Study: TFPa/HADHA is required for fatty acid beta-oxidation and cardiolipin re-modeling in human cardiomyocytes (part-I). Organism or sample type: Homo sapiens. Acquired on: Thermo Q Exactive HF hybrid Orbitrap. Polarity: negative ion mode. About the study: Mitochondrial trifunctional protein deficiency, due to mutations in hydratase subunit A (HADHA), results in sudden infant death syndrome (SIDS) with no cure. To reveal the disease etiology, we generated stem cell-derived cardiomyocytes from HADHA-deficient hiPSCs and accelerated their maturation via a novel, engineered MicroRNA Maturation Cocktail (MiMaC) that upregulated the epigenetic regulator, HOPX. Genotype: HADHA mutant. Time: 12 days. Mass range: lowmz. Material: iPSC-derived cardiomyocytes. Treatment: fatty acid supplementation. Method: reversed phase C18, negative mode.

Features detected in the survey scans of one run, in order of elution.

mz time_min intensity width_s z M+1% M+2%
720.6524 8.10 8.1e5 4 1 39 12
735.4802 8.10 5.8e5 5 2 94 -
136.8905 8.10 3.5e5 5 - - -
648.6296 8.11 1.0e6 6 - - -
808.6145 8.11 6.2e5 5 1 57 26
187.0091 8.11 2.5e5 46 - - -
788.6457 8.11 1.8e5 2 - - -
369.1591 8.11 1.6e5 6 - - -
211.2295 8.12 1.9e5 4 - - -
212.9262 8.13 2.0e5 3 - - -
211.2269 8.13 1.8e5 3 - - -
215.8967 8.14 1.6e5 14 - - -
718.6732 8.15 1.9e5 5 1 60 -
649.6328 8.15 4.4e5 5 - - -
177.1629 8.15 1.7e5 5 - - -
253.2172 8.15 1.5e5 4 - - -
341.1278 8.16 1.4e5 11 - - -
821.6428 8.16 1.4e5 3 - - -
212.1335 8.17 6.5e5 5 1 8 -
819.6407 8.17 4.8e5 9 - - -
777.5938 8.17 3.3e5 7 - - -
359.1536 8.17 2.9e5 13 - - -
577.4149 8.17 2.8e5 7 - - -
725.9883 8.17 1.9e5 2 - - -
717.6054 8.17 1.7e5 3 1 33 -
294.1795 8.18 1.7e5 14 - - -
339.2001 8.22 2.1e5 7 - - -
212.9254 8.22 1.5e5 5 - - -
212.1005 8.22 1.5e5 8 - - -
211.2293 8.22 1.5e5 6 - - -
256.0830 8.22 1.4e5 11 - - -
358.1513 8.22 1.4e6 13 - - -
619.4622 8.22 4.7e5 7 1 47 -
725.4863 8.22 4.3e5 6 - - -
507.3758 8.22 4.1e5 10 1 32 -
820.6434 8.22 3.5e5 7 - - -
473.2828 8.22 2.6e5 13 - - -
778.5957 8.22 1.8e5 3 1 57 -
890.1200 8.22 1.8e5 3 - - -
339.2329 8.22 1.7e5 18 - - -
